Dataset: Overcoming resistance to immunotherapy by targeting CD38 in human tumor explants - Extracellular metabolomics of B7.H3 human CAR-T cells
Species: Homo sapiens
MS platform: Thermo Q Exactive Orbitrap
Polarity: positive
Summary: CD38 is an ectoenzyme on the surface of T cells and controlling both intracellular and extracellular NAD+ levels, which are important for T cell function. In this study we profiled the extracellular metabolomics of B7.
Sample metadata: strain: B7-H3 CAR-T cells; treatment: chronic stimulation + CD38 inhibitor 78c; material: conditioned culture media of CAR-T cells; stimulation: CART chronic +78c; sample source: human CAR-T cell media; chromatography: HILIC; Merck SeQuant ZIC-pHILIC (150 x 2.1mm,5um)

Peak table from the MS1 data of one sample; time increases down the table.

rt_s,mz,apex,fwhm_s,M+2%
434,156.102,3.1e6,14,-
434,199.072,2.4e6,10,-
434,242.103,9.8e5,13,-
434,382.098,7.3e5,13,-
434,215.103,6.8e5,7,-
436,84.045,2.2e6,17,-
436,245.125,2.1e6,25,-
436,103.039,1.4e6,16,-
436,300.106,1.3e6,16,-
436,186.149,6.0e5,15,-
436,119.093,5.0e5,10,-
436,112.040,4.0e5,10,-
437,245.150,2.0e6,18,-
437,85.029,9.6e5,15,-
438,116.050,5.6e5,13,-
438,128.107,4.9e5,5,-
439,262.118,4.5e5,9,-
440,116.063,2.5e6,11,-
440,116.079,2.2e6,14,-
441,231.134,9.1e5,16,-
441,221.092,7.0e5,25,-
441,121.088,5.6e5,10,-
441,310.176,3.8e5,21,-
442,121.081,3.0e6,15,-
442,186.088,1.0e6,11,-
442,231.077,5.9e5,10,-
442,354.203,3.5e5,14,-
442,198.113,3.4e5,7,-
444,157.097,3.0e6,16,-
444,160.035,1.1e6,11,-
444,368.167,8.3e5,9,-
444,277.103,4.2e5,15,-
445,241.155,3.5e6,18,-
445,75.076,3.0e6,15,-
446,116.037,3.0e6,8,-
446,182.092,1.5e6,7,-
446,220.093,4.7e5,9,-
447,122.081,1.4e6,13,-
447,327.159,8.5e5,22,-
448,169.134,6.4e5,18,-
449,275.088,1.3e6,69,-
450,116.105,2.1e6,5,-
450,257.077,1.4e6,16,-
450,175.072,6.8e5,15,-
450,126.092,4.2e5,16,-
452,378.140,1.6e6,10,-
452,184.061,8.9e5,16,-
452,211.072,5.5e5,18,-
452,279.059,5.2e5,12,-
452,211.106,4.7e5,10,-
453,203.103,3.1e6,11,-
453,269.075,6.6e5,12,-
453,289.073,4.6e5,14,-
454,257.125,7.5e5,21,-
454,152.047,6.8e5,35,-
454,213.107,5.2e5,17,-
454,300.134,3.7e5,20,-
455,182.075,2.5e6,12,-
455,260.059,4.8e5,10,-
456,137.060,1.8e6,13,-
456,285.058,1.5e6,14,-
456,366.116,1.4e6,14,-
456,170.129,1.3e6,23,-
456,226.045,1.3e6,14,-
456,184.108,1.1e6,21,-
456,206.082,9.3e5,15,-
456,155.107,5.0e5,28,-
456,242.150,5.0e5,10,-
456,127.087,4.6e5,15,-
456,257.090,4.5e5,17,-
456,77.039,4.4e5,7,-
456,89.071,4.3e5,69,-
457,597.113,2.6e6,18,-
457,191.106,2.4e6,13,-
457,183.078,1.9e6,13,-
457,91.054,1.4e6,14,-
457,156.074,1.4e6,12,-
457,578.129,9.4e5,17,-
457,95.049,9.4e5,15,-
457,103.054,8.2e5,14,-
457,117.068,7.9e5,9,-
457,286.104,6.6e5,17,-
457,160.076,6.5e5,14,-
457,416.095,5.9e5,13,-
457,277.090,5.1e5,7,-
457,381.137,4.7e5,25,-
457,113.035,4.6e5,20,-
457,109.065,4.3e5,13,-
457,194.113,3.9e5,14,-
459,127.076,1.6e6,13,-
459,126.103,1.5e6,15,-
459,223.108,1.3e6,16,-
459,164.071,7.7e5,15,-
459,109.076,6.5e5,16,-
459,173.082,5.0e5,15,-
459,160.108,4.9e5,12,-
459,303.083,3.7e5,22,-
460,150.076,2.5e6,17,-
460,444.151,2.2e6,14,-
460,115.039,1.1e6,21,-
460,107.049,7.8e5,16,-
460,136.071,7.3e5,10,-
460,247.129,7.1e5,28,-
460,144.096,5.8e5,12,-
460,219.134,4.5e5,9,-
460,171.149,3.6e5,79,-
460,218.103,3.4e5,38,-
461,577.125,3.1e6,20,-
461,202.119,2.8e6,17,-
461,171.090,1.0e6,21,-
461,170.100,7.0e5,9,-
461,598.116,6.9e5,21,-
461,246.069,6.3e5,20,-
461,184.072,6.0e5,25,-
461,119.069,5.4e5,12,-
461,613.086,5.0e5,17,-
461,288.203,4.1e5,18,-
461,138.080,3.7e5,12,-
462,367.050,5.8e5,21,-
463,171.077,2.7e6,14,-
463,194.085,1.2e6,68,-
463,100.076,1.1e6,12,-
463,123.055,5.7e5,64,-
463,230.066,4.3e5,20,-
463,420.213,3.9e5,15,-
464,115.050,2.1e6,23,-
464,273.108,1.1e6,30,-
464,228.196,1.0e6,66,-
464,153.066,7.5e5,16,-
465,133.061,2.5e6,16,-
465,231.098,2.2e6,82,-
465,200.103,4.8e5,18,-
465,214.100,3.4e5,16,-
467,83.060,3.5e6,6,-
467,172.133,2.6e6,64,-
467,190.108,2.1e6,67,-
467,236.014,1.5e6,39,-
467,144.982,1.1e6,30,-
467,166.098,1.0e6,41,-
467,137.071,7.1e5,30,-
467,198.076,6.0e5,20,-
467,168.139,5.8e5,55,-
467,180.069,3.5e5,16,-
468,161.092,3.0e6,13,-
468,187.072,2.3e6,23,-
468,90.055,9.1e5,24,-
468,199.072,8.3e5,31,-
468,109.101,4.7e5,62,-
468,146.981,4.7e5,38,-
468,178.123,4.0e5,72,-
468,268.093,3.7e5,20,-
468,162.126,3.7e5,12,-
469,162.168,8.5e5,13,-
469,291.119,7.6e5,16,-
469,204.160,6.0e5,15,-
469,215.103,5.4e5,21,-
469,257.150,3.9e5,32,-
469,146.154,3.4e5,64,-
470,102.091,6.9e5,14,-
470,138.055,4.1e5,48,-
470,152.082,3.7e5,69,-
470,251.988,3.3e5,14,-
471,327.127,1.6e6,22,-
471,229.093,1.0e6,12,-
471,346.140,9.6e5,22,-
471,145.105,9.2e5,5,-
471,164.067,7.5e5,62,-
471,212.067,5.8e5,13,-
471,169.061,5.6e5,30,-
471,103.039,4.2e5,18,-
471,154.057,3.5e5,10,-
472,163.110,1.8e6,14,-
472,259.140,1.5e6,15,-
472,367.098,6.3e5,10,-
472,206.045,5.5e5,14,-
472,128.107,5.4e5,32,-
472,257.027,3.9e5,14,-
474,141.066,1.9e6,18,-
474,202.071,1.1e6,18,-
474,350.162,9.6e5,10,-
474,89.035,9.5e5,13,-
474,206.103,8.4e5,10,-
474,251.075,7.3e5,13,-
474,294.155,5.9e5,40,-
474,308.114,4.4e5,31,-
474,190.119,3.8e5,10,-
475,162.107,1.9e6,5,-
475,162.167,7.5e5,8,-
475,717.824,7.3e5,15,-
475,356.088,6.8e5,10,-
475,320.073,3.8e5,14,-
475,532.184,3.6e5,9,-
476,260.124,4.8e5,14,-
476,260.197,3.5e5,22,-
477,302.071,1.3e6,21,-
477,451.173,1.2e6,12,-
477,239.114,6.4e5,16,-
477,511.050,4.1e5,13,-
477,312.111,3.3e5,24,-
478,150.059,1.9e6,46,-
478,550.195,1.3e6,13,-
478,391.183,1.2e6,10,-
478,413.084,1.2e6,15,-
478,175.100,1.0e6,6,-
478,494.080,6.9e5,16,-
478,244.079,6.7e5,14,-
478,155.043,5.3e5,17,-
478,274.140,4.2e5,26,-
478,218.114,4.0e5,21,-
478,549.199,4.0e5,12,-
478,261.145,3.4e5,23,-
478,379.121,3.3e5,10,-
479,145.050,2.0e6,16,-
479,155.082,1.8e6,22,-
479,469.080,6.8e5,15,-
479,172.116,6.6e5,64,-
479,262.129,6.4e5,23,-
479,202.181,5.8e5,151,-
479,261.121,5.5e5,21,-
479,230.150,5.0e5,14,-
479,297.078,4.9e5,14,-
479,488.179,4.6e5,15,-
479,573.054,4.4e5,17,-
479,601.134,4.0e5,8,-
479,726.336,3.7e5,14,-
480,579.152,2.0e6,13,-
480,85.029,1.5e6,16,-
480,495.077,1.2e6,18,-
480,166.071,6.6e5,15,-
480,277.089,6.6e5,13,-
480,403.230,6.4e5,13,-
480,595.126,5.6e5,12,-
480,489.125,5.4e5,17,-
480,191.103,4.6e5,18,-
480,175.046,3.5e5,12,-
480,392.167,3.4e5,13,-
480,594.129,3.4e5,7,-
480,683.125,3.3e5,10,-
482,406.080,1.4e6,13,-
482,156.102,1.2e6,14,-
482,216.098,8.3e5,10,-
482,307.026,7.6e5,21,-
483,112.076,3.2e6,16,-
483,204.087,3.0e6,18,-
483,197.090,1.9e6,15,-
483,195.038,1.9e6,12,-
483,127.039,1.7e6,15,-
483,578.156,1.2e6,10,-
483,368.136,1.2e6,15,-
483,194.118,9.9e5,66,-
483,250.051,7.9e5,31,-
483,207.098,7.5e5,14,-
483,362.087,6.8e5,10,-
483,574.197,5.2e5,13,-
483,163.060,4.9e5,16,-
483,376.102,4.8e5,12,-
483,115.087,4.5e5,17,-
483,333.099,4.4e5,12,-
483,392.288,3.9e5,77,-
483,309.127,3.7e5,23,-
483,367.140,3.5e5,9,-
483,109.029,3.4e5,10,-
483,406.133,3.4e5,9,-
483,301.075,3.3e5,21,-
483,429.058,3.3e5,12,-
484,287.081,2.1e6,10,-
484,243.098,1.2e6,14,-
484,176.106,1.2e6,15,-
484,129.102,1.1e6,15,-
484,490.121,8.6e5,18,-
484,187.225,5.8e5,90,-
484,382.152,5.7e5,16,-
484,97.029,5.0e5,17,-
484,462.153,4.7e5,15,-
484,394.084,4.6e5,21,-
484,173.104,4.3e5,44,-
484,255.098,4.1e5,20,-
484,520.145,3.3e5,6,-
485,192.102,5.6e5,17,-
485,305.146,4.3e5,22,-
485,232.093,3.8e5,9,-
485,240.108,3.4e5,7,-
486,155.045,1.3e6,14,-
486,258.109,1.3e6,13,-
486,222.043,9.5e5,14,-
486,188.092,8.1e5,12,-
486,84.081,5.9e5,16,-
486,380.049,5.0e5,23,-
486,348.069,3.7e5,9,-
486,153.041,3.4e5,26,-
487,310.113,1.8e6,14,-
487,332.096,1.8e6,12,-
487,106.086,1.7e6,17,-
487,329.062,1.4e6,9,-
487,472.184,1.1e6,13,-
487,215.067,9.1e5,28,-
487,248.124,4.2e5,16,-
487,225.098,3.8e5,17,-
488,392.193,3.1e6,10,-
488,349.053,2.3e6,9,-
488,385.129,1.7e6,15,-
488,204.098,1.5e6,16,-
488,302.135,1.2e6,16,-
488,149.024,9.0e5,87,-
488,170.129,8.5e5,17,-
488,203.139,7.1e5,20,-
488,284.135,5.9e5,14,-
488,166.044,4.1e5,18,-
488,351.044,3.5e5,7,-
490,241.130,2.6e6,16,-
490,950.823,2.0e6,29,-
490,951.157,1.2e6,22,-
490,246.108,9.9e5,15,-
490,318.130,8.2e5,12,-
490,167.053,5.6e5,6,-
490,385.004,5.5e5,22,-
491,260.070,7.1e5,9,-
492,951.268,1.0e6,13,-
493,310.096,2.0e6,10,-
493,950.712,1.6e6,22,-
493,292.085,1.2e6,13,-
493,950.601,1.0e6,23,-
493,365.174,4.1e5,25,-
493,376.135,3.7e5,35,-
493,341.084,3.5e5,12,-
493,251.988,3.4e5,15,-
493,296.073,3.3e5,40,-
494,159.077,2.9e6,14,-
494,198.089,1.9e6,12,-
494,166.045,9.2e5,14,-
494,244.064,8.3e5,10,-
494,292.142,7.6e5,45,-
494,333.019,5.1e5,13,-
494,261.054,5.0e5,9,-
494,237.108,3.7e5,20,-
495,283.140,3.4e6,17,-
495,261.108,1.5e6,14,-
495,123.041,1.5e6,67,-
495,173.092,1.3e6,18,-
495,950.488,6.9e5,15,-
495,234.097,5.2e5,35,-
495,271.092,3.9e5,30,-
497,232.082,3.1e6,13,-
497,114.066,2.0e6,18,-
497,245.113,9.8e5,9,-
497,855.939,3.4e5,8,-
498,211.108,4.4e5,23,-
498,245.077,4.2e5,26,-
498,301.139,3.3e5,31,-
499,291.640,2.8e6,55,-
499,238.071,2.6e6,15,-
499,74.024,2.1e6,14,-
499,231.145,2.0e6,15,-
499,142.074,1.7e6,12,-
499,75.026,1.6e6,12,-
499,167.053,1.5e6,12,-
499,204.009,1.1e6,9,-
499,226.071,1.1e6,25,-
499,951.379,6.3e5,26,-
499,457.149,4.5e5,10,-
499,158.056,4.3e5,14,-
499,321.093,4.0e5,43,-
500,242.066,1.8e6,12,-
500,330.059,1.4e6,14,-
500,154.044,6.1e5,13,-
500,331.099,4.6e5,8,-
500,856.040,4.0e5,17,-
501,950.935,2.2e6,25,-
501,243.109,6.2e5,16,-
501,951.490,4.8e5,24,-
501,382.064,4.8e5,9,-
501,377.141,3.7e5,12,-
502,373.151,9.4e5,10,-
502,408.061,6.8e5,12,-
502,387.020,4.8e5,12,-
502,255.134,4.5e5,15,-
503,440.157,1.5e6,12,-
503,300.646,6.4e5,46,-
503,394.137,6.3e5,12,-
503,354.103,4.4e5,22,-
503,407.064,3.6e5,10,-
505,304.087,3.2e6,12,-
505,309.042,2.9e6,12,-
505,287.060,2.5e6,13,-
505,395.133,2.2e6,9,-
505,279.119,9.9e5,14,-
505,225.048,9.4e5,9,-
505,308.046,8.1e5,12,-
505,303.090,8.0e5,13,-
505,286.064,7.2e5,12,-
505,391.183,7.2e5,13,-
505,499.108,6.7e5,10,-
505,251.039,6.2e5,12,-
505,494.152,6.0e5,10,-
505,390.178,4.6e5,9,-
505,233.029,4.2e5,10,-
505,334.140,3.5e5,12,-
505,498.111,3.4e5,7,-
505,411.107,3.4e5,7,-
506,137.035,1.1e6,10,-
